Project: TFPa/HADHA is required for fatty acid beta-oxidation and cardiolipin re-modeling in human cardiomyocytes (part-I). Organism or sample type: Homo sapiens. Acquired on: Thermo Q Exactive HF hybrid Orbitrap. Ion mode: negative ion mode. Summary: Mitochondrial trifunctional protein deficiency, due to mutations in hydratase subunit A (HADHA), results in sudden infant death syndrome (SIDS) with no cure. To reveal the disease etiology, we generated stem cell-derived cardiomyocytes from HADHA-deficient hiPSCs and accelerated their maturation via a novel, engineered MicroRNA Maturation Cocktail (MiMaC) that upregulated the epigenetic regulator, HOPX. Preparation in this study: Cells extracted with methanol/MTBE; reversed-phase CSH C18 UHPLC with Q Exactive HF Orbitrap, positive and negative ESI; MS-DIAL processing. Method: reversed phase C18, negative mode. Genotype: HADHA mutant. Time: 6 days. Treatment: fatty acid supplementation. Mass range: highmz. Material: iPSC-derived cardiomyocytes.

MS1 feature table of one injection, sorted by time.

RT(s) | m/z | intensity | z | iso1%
303 | 1462.0262 | 1.0e5 | 1 | 114
303 | 1472.0711 | 9.9e4 | 1 | 104
303 | 1569.1008 | 8.1e4 | - | -
303 | 1494.0273 | 6.2e4 | 1 | 87
303 | 1511.0964 | 5.3e4 | - | -
303 | 1613.0858 | 4.5e4 | 1 | 53
303 | 1528.0480 | 4.2e4 | - | -
303 | 1430.0241 | 3.2e4 | 1 | 77
303 | 1619.1150 | 3.0e4 | - | -
303 | 1456.0716 | 2.7e4 | - | -
303 | 1628.0741 | 1.8e4 | - | -
304 | 1633.1691 | 2.9e4 | - | -
304 | 1633.1490 | 3.0e4 | - | -
304 | 1668.1449 | 2.7e4 | - | -
304 | 1455.0592 | 1.7e4 | - | -
305 | 1669.1464 | 2.2e4 | 1 | 89
305 | 1665.1488 | 2.1e4 | 1 | 70
305 | 1570.1370 | 9.5e4 | 1 | 73
305 | 1488.0434 | 7.2e4 | - | -
305 | 1676.1632 | 5.4e4 | 1 | 97
305 | 1657.1433 | 4.3e4 | 1 | 93
305 | 1690.1688 | 4.0e4 | 1 | 89
305 | 1520.0477 | 3.5e4 | 1 | 93
305 | 1682.1665 | 3.0e4 | - | -
305 | 1493.0793 | 2.8e4 | - | -
305 | 1644.1210 | 2.8e4 | 1 | 106
305 | 1639.1206 | 2.6e4 | 1 | 78
305 | 1684.1720 | 2.4e4 | 1 | 77
305 | 1672.1588 | 2.0e4 | - | -
305 | 1556.6276 | 1.8e4 | - | -
305 | 1460.0752 | 1.8e4 | 1 | 87
305 | 1305.8030 | 1.7e4 | 1 | 85
305 | 1962.9260 | 1.7e4 | 1 | 62
305 | 1933.9120 | 1.7e4 | 1 | 91
306 | 1602.1555 | 1.5e5 | - | -
306 | 1588.1540 | 1.4e5 | 1 | 75
306 | 1708.1797 | 4.2e4 | 1 | 88
306 | 1501.0918 | 4.0e4 | - | -
306 | 1962.4259 | 2.6e4 | - | -
306 | 1439.0315 | 2.2e4 | 1 | 67
306 | 1974.9271 | 1.9e4 | 1 | 41
306 | 1694.1596 | 4.8e4 | 1 | 99
306 | 1560.6311 | 3.2e4 | 1 | 71
306 | 1551.6289 | 2.0e4 | 1 | 74
306 | 1603.1276 | 9.8e4 | - | -
306 | 1953.9227 | 2.5e4 | 1 | 46
306 | 1956.4201 | 2.4e4 | 1 | 74
306 | 1969.4245 | 1.8e4 | - | -
306 | 1569.6363 | 3.3e4 | 1 | 80
306 | 1573.6381 | 3.1e4 | 1 | 65
306 | 1966.9279 | 2.0e4 | 1 | 58
306 | 1974.4282 | 1.7e4 | 1 | 93
307 | 1961.9236 | 2.5e4 | - | -
307 | 1966.4297 | 2.3e4 | 1 | 61
307 | 1486.0873 | 8.7e4 | 1 | 87
307 | 1616.1716 | 6.9e4 | 1 | 85
307 | 1710.1747 | 2.7e4 | - | -
307 | 1664.1352 | 1.9e4 | - | -
307 | 1354.9300 | 1.8e4 | - | -
307 | 1296.0432 | 2.2e4 | 1 | 75
307 | 1673.1613 | 5.2e4 | 1 | 98
307 | 1322.0620 | 2.6e4 | 1 | 99
307 | 1415.0106 | 2.0e4 | 1 | 91
307 | 1354.0667 | 1.8e4 | - | -
307 | 1670.0925 | 1.7e4 | 1 | 85
307 | 1620.1487 | 1.4e5 | 1 | 94
307 | 1606.1330 | 1.4e5 | 1 | 86
307 | 1630.1431 | 8.7e4 | - | -
307 | 1562.0756 | 8.3e4 | 1 | 91
307 | 1277.8097 | 7.0e4 | 1 | 74
307 | 1457.0557 | 4.8e4 | 1 | 76
307 | 1505.0383 | 3.5e4 | - | -
307 | 1618.1591 | 3.2e4 | 1 | 58
307 | 1681.1532 | 2.9e4 | - | -
307 | 1459.0950 | 2.9e4 | 1 | 64
307 | 1894.2908 | 2.3e4 | 1 | 143
307 | 1536.0350 | 2.3e4 | - | -
307 | 1387.0617 | 2.1e4 | - | -
307 | 1717.1890 | 1.9e4 | - | -
307 | 1644.0967 | 1.8e4 | - | -
307 | 1678.1127 | 1.8e4 | 1 | 86
307 | 1640.0962 | 1.8e4 | - | -
307 | 1592.0905 | 3.0e4 | 1 | 109
307 | 1552.0435 | 2.7e4 | 1 | 149
307 | 1476.0366 | 1.9e4 | 1 | 68
307 | 1592.0739 | 2.6e4 | 1 | 126
307 | 1792.2310 | 2.2e4 | 1 | 98
308 | 1602.1192 | 7.9e4 | - | -
308 | 1504.0327 | 4.0e4 | - | -
308 | 1615.1173 | 3.6e4 | - | -
308 | 1716.1858 | 2.0e4 | - | -
309 | 1552.1328 | 9.0e4 | - | -
309 | 1642.1893 | 6.5e4 | 1 | 97
309 | 1632.1455 | 6.3e4 | - | -
309 | 1702.1740 | 3.0e4 | - | -
309 | 1696.1535 | 2.1e4 | - | -
309 | 1711.1678 | 1.9e4 | - | -
309 | 1703.1702 | 3.1e4 | - | -
309 | 1545.1163 | 2.4e4 | - | -
309 | 1646.1760 | 8.6e4 | 1 | 98
309 | 1554.0683 | 7.7e4 | 1 | 86
309 | 1633.1512 | 4.1e4 | - | -
309 | 1553.1218 | 3.2e4 | - | -
309 | 1641.1766 | 3.0e4 | - | -
309 | 1660.1934 | 1.2e5 | 1 | 103
309 | 1728.1836 | 2.5e4 | 1 | 99
309 | 1537.1131 | 2.4e4 | - | -
309 | 1734.1937 | 1.9e4 | 1 | 112
309 | 1681.1867 | 2.2e4 | - | -
310 | 1746.1898 | 1.9e4 | - | -
310 | 1624.1569 | 1.4e5 | 1 | 86
310 | 1720.1781 | 3.6e4 | 1 | 92
310 | 1615.1467 | 3.1e4 | - | -
310 | 1592.1569 | 2.5e4 | 1 | 100
310 | 1718.1902 | 2.3e4 | - | -
310 | 1584.1460 | 1.2e5 | 1 | 59
310 | 1678.2043 | 7.7e4 | 1 | 106
310 | 1618.1891 | 7.2e4 | 1 | 97
310 | 1664.1912 | 6.9e4 | 1 | 88
310 | 1616.0909 | 2.1e4 | - | -
310 | 1256.7925 | 1.9e4 | 1 | 49
310 | 1577.0574 | 1.8e4 | - | -
310 | 1704.1798 | 3.0e4 | - | -
310 | 1692.1848 | 2.0e4 | 1 | 84
311 | 1699.1803 | 3.8e4 | 1 | 122
311 | 1597.1662 | 1.1e5 | - | -
311 | 1530.1111 | 6.2e4 | 1 | 99
311 | 1571.1472 | 4.7e4 | - | -
311 | 1651.1800 | 4.7e4 | - | -
311 | 1658.1586 | 3.2e4 | 1 | 44
311 | 1682.1391 | 2.6e4 | - | -
311 | 1725.1939 | 4.2e4 | 1 | 103
311 | 1297.8359 | 3.9e4 | 1 | 78
311 | 1705.1691 | 3.6e4 | 1 | 92
311 | 1255.7893 | 2.5e4 | - | -
311 | 1594.1839 | 9.6e4 | 1 | 99
311 | 1683.1847 | 6.7e4 | 1 | 99
311 | 1614.1203 | 5.1e4 | - | -
311 | 1568.1693 | 5.1e4 | 1 | 94
311 | 1681.1351 | 2.3e4 | - | -
312 | 1541.1205 | 8.0e4 | - | -
312 | 1615.1094 | 6.1e4 | 1 | 59
312 | 1588.0898 | 5.7e4 | 1 | 89
312 | 1535.0347 | 4.5e4 | 1 | 107
312 | 1661.0867 | 3.4e4 | 1 | 81
312 | 1511.0214 | 3.3e4 | - | -
312 | 1537.0595 | 3.1e4 | - | -
312 | 1591.0921 | 2.6e4 | - | -
312 | 1586.0701 | 2.5e4 | - | -
312 | 1519.0503 | 2.1e4 | 1 | 86
312 | 1560.0597 | 2.8e4 | 1 | 94
312 | 1486.0258 | 2.9e4 | 1 | 112
312 | 1276.0191 | 8.8e4 | 1 | 76
312 | 1480.0734 | 7.2e4 | 1 | 97
312 | 1599.1080 | 6.0e4 | - | -
312 | 1550.0104 | 4.3e4 | 1 | 47
312 | 1551.0053 | 2.7e4 | 1 | 58
312 | 1621.2033 | 2.6e4 | - | -
312 | 1716.6861 | 2.3e4 | - | -
313 | 1396.0133 | 1.5e5 | - | -
313 | 1438.0271 | 6.4e4 | 1 | 97
313 | 1543.9995 | 4.7e4 | 1 | 120
313 | 1343.8153 | 4.4e4 | 1 | 85
313 | 1277.8125 | 2.1e4 | 1 | 98
313 | 1441.0892 | 9.8e4 | - | -
313 | 1440.0831 | 6.6e4 | - | -
313 | 1520.1356 | 6.5e4 | - | -
313 | 1221.8264 | 5.6e4 | 1 | 114
313 | 1716.1882 | 3.8e4 | 1 | 98
313 | 1486.1393 | 3.1e4 | - | -
313 | 1436.0999 | 2.9e4 | - | -
313 | 1627.9529 | 2.9e4 | - | -
313 | 1250.7896 | 2.0e4 | - | -
313 | 1234.7976 | 1.9e4 | - | -
313 | 1290.8223 | 1.9e4 | - | -
313 | 1419.9991 | 1.8e4 | - | -
314 | 1445.8184 | 1.2e5 | 1 | 98
314 | 1443.0944 | 4.2e4 | 1 | 43
314 | 1959.3241 | 3.9e4 | 1 | 146
314 | 1426.0304 | 3.7e4 | - | -
314 | 1646.1973 | 3.6e4 | 1 | 117
314 | 1360.9371 | 1.9e4 | - | -
314 | 1719.7192 | 8.4e4 | 1 | 65
314 | 1336.9166 | 7.1e4 | 1 | 50
314 | 1448.2529 | 4.8e4 | - | -
314 | 1557.1973 | 4.6e4 | - | -
314 | 1445.7585 | 4.5e4 | 2 | 219
314 | 1431.0260 | 3.6e4 | - | -
314 | 1448.2116 | 3.3e4 | - | -
314 | 1546.1634 | 2.6e4 | 1 | 101
314 | 1460.0488 | 2.1e4 | - | -
314 | 1318.8897 | 2.1e4 | - | -
314 | 1295.8691 | 1.7e4 | - | -
314 | 1246.8582 | 5.2e4 | - | -
314 | 1442.0913 | 7.8e4 | - | -
314 | 1992.4133 | 5.8e4 | 1 | 127
314 | 1570.1875 | 4.7e4 | - | -
314 | 1292.0510 | 3.3e4 | 1 | 117
314 | 1733.7349 | 2.8e4 | - | -
314 | 1966.3921 | 2.3e4 | 1 | 126
314 | 1370.9807 | 2.0e4 | - | -
315 | 1536.1216 | 1.5e5 | 1 | 56
315 | 1506.1930 | 1.4e5 | 1 | 103
315 | 1495.0263 | 1.3e5 | - | -
315 | 1509.1024 | 1.3e5 | - | -
315 | 1484.1442 | 9.9e4 | 1 | 41
315 | 1335.9115 | 7.9e4 | - | -
315 | 1472.2675 | 7.7e4 | - | -
315 | 1545.1439 | 7.2e4 | - | -
315 | 1522.0926 | 5.0e4 | - | -
315 | 1733.2304 | 4.7e4 | - | -
315 | 1961.3174 | 3.9e4 | - | -
315 | 1719.2260 | 3.9e4 | 1 | 149
315 | 1251.7935 | 3.4e4 | 1 | 34
315 | 1293.8671 | 3.2e4 | 1 | 97
315 | 1722.7598 | 2.6e4 | 2 | 247
315 | 1603.2177 | 2.4e4 | - | -
315 | 1736.7703 | 3.1e4 | - | -
315 | 1319.0714 | 2.0e4 | - | -
316 | 1494.0227 | 1.3e5 | - | -
316 | 1546.1432 | 3.0e4 | - | -
316 | 1487.0574 | 2.4e4 | - | -
316 | 1544.1296 | 1.4e5 | - | -
316 | 1478.0608 | 5.0e4 | - | -
316 | 1586.1955 | 4.6e4 | 1 | 40
316 | 1516.6810 | 2.8e4 | - | -
316 | 1480.3486 | 2.6e4 | - | -
316 | 1547.1124 | 2.4e4 | - | -
316 | 1429.1150 | 2.0e4 | - | -
316 | 1496.1471 | 1.7e4 | - | -
316 | 1272.0442 | 1.4e5 | - | -
316 | 1497.1406 | 1.0e5 | - | -
316 | 1638.1833 | 9.7e4 | 1 | 89
316 | 1466.0978 | 8.1e4 | 1 | 105
316 | 1651.1692 | 7.0e4 | 1 | 152
316 | 1248.8505 | 5.2e4 | - | -
316 | 1569.1498 | 4.7e4 | - | -
316 | 1318.0651 | 4.3e4 | - | -
316 | 1529.1089 | 2.9e4 | - | -
316 | 1274.0518 | 2.8e4 | - | -
316 | 1210.7410 | 2.7e4 | - | -
316 | 1542.6764 | 2.7e4 | - | -
316 | 1556.1052 | 2.3e4 | - | -
317 | 1627.1669 | 1.3e5 | - | -
317 | 1512.1670 | 2.5e4 | - | -
317 | 1570.1249 | 2.4e4 | - | -
317 | 1612.0800 | 3.6e4 | 1 | 137
317 | 1332.8267 | 2.1e4 | - | -
317 | 1596.0238 | 1.8e4 | 1 | 89
318 | 1505.1447 | 8.2e4 | - | -
318 | 1650.1657 | 6.2e4 | - | -
318 | 1583.1176 | 5.2e4 | - | -
318 | 1654.1903 | 4.6e4 | 1 | 60
318 | 1249.8502 | 2.8e4 | 1 | 35
318 | 1364.9381 | 2.3e4 | - | -
318 | 1322.0624 | 2.1e4 | 1 | 72
318 | 1492.1164 | 1.4e5 | 1 | 125
318 | 1584.1347 | 1.4e5 | 1 | 79
318 | 1395.0650 | 1.4e5 | 1 | 100
318 | 1498.2891 | 1.0e5 | 1 | 97
318 | 1422.0294 | 9.4e4 | - | -
318 | 1497.8379 | 8.6e4 | 1 | 99
318 | 1361.9275 | 8.4e4 | 1 | 91
318 | 1616.1242 | 7.7e4 | 1 | 85
318 | 1552.1020 | 6.4e4 | 1 | 40
318 | 1247.8512 | 6.4e4 | - | -
318 | 1498.3526 | 4.2e4 | 2 | 203
318 | 1272.8698 | 4.1e4 | 1 | 119
318 | 1678.2005 | 3.3e4 | - | -
318 | 1319.8843 | 3.2e4 | 1 | 113
318 | 1209.7365 | 2.8e4 | - | -
318 | 1344.9080 | 2.8e4 | 1 | 88
318 | 1287.8319 | 2.4e4 | 1 | 112
318 | 1658.1639 | 2.0e4 | - | -
318 | 1641.1109 | 2.0e4 | - | -
318 | 1300.8367 | 1.7e4 | - | -
318 | 1677.1883 | 1.8e4 | - | -
318 | 1286.0406 | 1.7e4 | 1 | 92
319 | 1537.1631 | 4.5e4 | - | -
319 | 1544.0938 | 3.5e4 | 1 | 115
319 | 1386.9540 | 2.6e4 | 1 | 99
319 | 1483.2682 | 2.5e4 | - | -
319 | 1374.0919 | 2.5e4 | 1 | 108
319 | 1300.0549 | 2.3e4 | 1 | 109
319 | 1406.0580 | 2.3e4 | - | -
319 | 1484.3163 | 1.8e4 | - | -
319 | 1482.3113 | 3.4e4 | - | -
319 | 1437.0805 | 2.1e4 | 1 | 86
320 | 1551.0945 | 7.9e4 | - | -
320 | 1886.9072 | 2.9e4 | 2 | 181
320 | 1684.1539 | 2.1e4 | - | -
320 | 1589.1572 | 1.5e5 | - | -
320 | 1522.1095 | 1.3e5 | - | -
320 | 1523.0944 | 1.1e5 | - | -
320 | 1504.0835 | 5.7e4 | - | -
320 | 1572.1286 | 3.2e4 | - | -
320 | 1679.2023 | 2.7e4 | 1 | 59
320 | 1299.0636 | 2.6e4 | - | -
320 | 1527.3685 | 1.8e4 | - | -
320 | 1594.1202 | 8.0e4 | 1 | 93
320 | 1608.1398 | 1.2e5 | 1 | 97
321 | 1298.0600 | 4.8e4 | - | -
321 | 1549.1947 | 3.5e4 | 1 | 100
321 | 1398.0274 | 2.5e4 | 1 | 83
321 | 1407.0538 | 2.5e4 | 1 | 75
321 | 1685.1696 | 2.3e4 | 1 | 48
321 | 1546.1285 | 1.7e4 | 1 | 115
321 | 1614.1705 | 1.3e5 | 1 | 89
321 | 1634.1542 | 1.1e5 | 1 | 90
321 | 1620.1372 | 7.4e4 | 1 | 93
321 | 1211.7506 | 3.4e4 | 1 | 72
321 | 1632.1893 | 2.3e4 | - | -
321 | 1339.4343 | 1.7e4 | 2 | 133
321 | 1654.1979 | 5.1e4 | 1 | 106
321 | 1238.7707 | 2.4e4 | 1 | 86
322 | 1640.1887 | 2.0e4 | 1 | 71
322 | 1587.1692 | 5.1e4 | - | -
322 | 1557.1356 | 4.8e4 | - | -
322 | 1925.9251 | 3.0e4 | 2 | 180
322 | 1245.0244 | 3.0e4 | 1 | 85
322 | 1542.1584 | 2.0e4 | - | -
322 | 1599.1571 | 1.9e4 | - | -
322 | 1221.0262 | 5.8e4 | 1 | 89
322 | 1548.1211 | 1.3e5 | 1 | 84
322 | 1646.1541 | 9.4e4 | 1 | 87
322 | 1273.0479 | 8.2e4 | 1 | 59
322 | 1247.0412 | 5.5e4 | 1 | 76
322 | 1575.2109 | 4.1e4 | 1 | 98
322 | 1297.0568 | 3.6e4 | - | -
322 | 1915.4205 | 3.2e4 | - | -
322 | 1289.0468 | 2.9e4 | 1 | 64
322 | 1737.1592 | 2.8e4 | 1 | 63
322 | 1479.9844 | 2.6e4 | - | -
322 | 1657.2102 | 1.8e4 | - | -
323 | 1940.4396 | 1.1e5 | 1 | 44
323 | 1938.9350 | 7.6e4 | 2 | 163
323 | 1520.1007 | 1.7e4 | 1 | 98
323 | 1914.4231 | 1.1e5 | - | -
323 | 1913.9256 | 1.3e5 | - | -
323 | 1959.9608 | 4.0e4 | - | -
323 | 1581.4163 | 1.9e4 | - | -
323 | 1915.9333 | 2.0e4 | - | -
324 | 1957.9530 | 2.0e4 | 2 | 228
324 | 1263.8267 | 1.9e4 | - | -
324 | 1577.9237 | 1.1e5 | 2 | 126
324 | 1487.1133 | 7.7e4 | 1 | 36
324 | 1914.9331 | 5.8e4 | - | -
324 | 1578.4805 | 4.9e4 | 2 | 152
324 | 1912.9154 | 4.5e4 | 2 | 257
324 | 1578.8561 | 3.9e4 | 2 | 297
324 | 1470.0877 | 2.6e4 | 1 | 98
324 | 1578.5498 | 2.6e4 | - | -
324 | 1736.1524 | 2.5e4 | - | -
324 | 1351.9378 | 5.5e4 | 2 | 146
324 | 1612.1834 | 3.7e4 | 1 | 108
325 | 1731.7283 | 2.9e4 | 2 | 192
325 | 1279.9953 | 2.1e4 | - | -
325 | 1595.5381 | 1.9e4 | - | -
325 | 1577.0166 | 2.9e4 | - | -
326 | 1352.9447 | 6.3e4 | 1 | 32
326 | 1353.4417 | 4.0e4 | - | -
326 | 1964.4480 | 1.9e4 | - | -
326 | 1946.3104 | 1.9e4 | - | -
326 | 1475.0646 | 3.5e4 | - | -
326 | 1952.4485 | 3.1e4 | - | -
326 | 1938.4318 | 2.2e4 | - | -
326 | 1745.7409 | 1.8e4 | - | -
326 | 1450.0848 | 8.7e4 | 1 | 85
326 | 1530.1386 | 5.3e4 | - | -
326 | 1499.0628 | 5.2e4 | - | -
326 | 1490.0618 | 4.6e4 | 1 | 76
326 | 1588.1815 | 4.4e4 | 1 | 77
326 | 1364.9460 | 2.5e4 | 2 | 95
326 | 1651.1724 | 2.2e4 | - | -
326 | 1745.2363 | 2.0e4 | - | -
326 | 1952.9451 | 3.5e4 | - | -
326 | 1710.1873 | 3.0e4 | 1 | 98
327 | 1558.1206 | 1.2e5 | 1 | 98
327 | 1686.1886 | 8.1e4 | 1 | 95
327 | 1546.1200 | 4.5e4 | 1 | 67
327 | 1328.0522 | 4.1e4 | 1 | 96
327 | 1953.4479 | 2.7e4 | - | -
327 | 1964.9465 | 2.6e4 | 2 | 129
327 | 1650.1664 | 2.0e4 | - | -
328 | 1312.0554 | 1.4e5 | 1 | 82
328 | 1678.1999 | 1.3e5 | 1 | 120
328 | 1516.0736 | 1.3e5 | 1 | 104
328 | 1236.0252 | 1.0e5 | 1 | 91
328 | 1300.0558 | 5.2e4 | 1 | 85
328 | 1260.0250 | 4.6e4 | 1 | 97
328 | 1362.9322 | 2.0e4 | - | -
328 | 1977.4530 | 2.0e4 | 2 | 123
328 | 1378.9600 | 2.0e4 | - | -
328 | 1525.1304 | 1.9e4 | - | -
328 | 1572.1286 | 1.7e4 | 1 | 43
328 | 1664.1852 | 4.8e4 | 1 | 80
328 | 1736.2037 | 4.3e4 | 1 | 107
328 | 1704.2170 | 4.0e4 | 1 | 109
328 | 1723.1899 | 2.9e4 | 1 | 56
328 | 1659.1921 | 2.5e4 | - | -
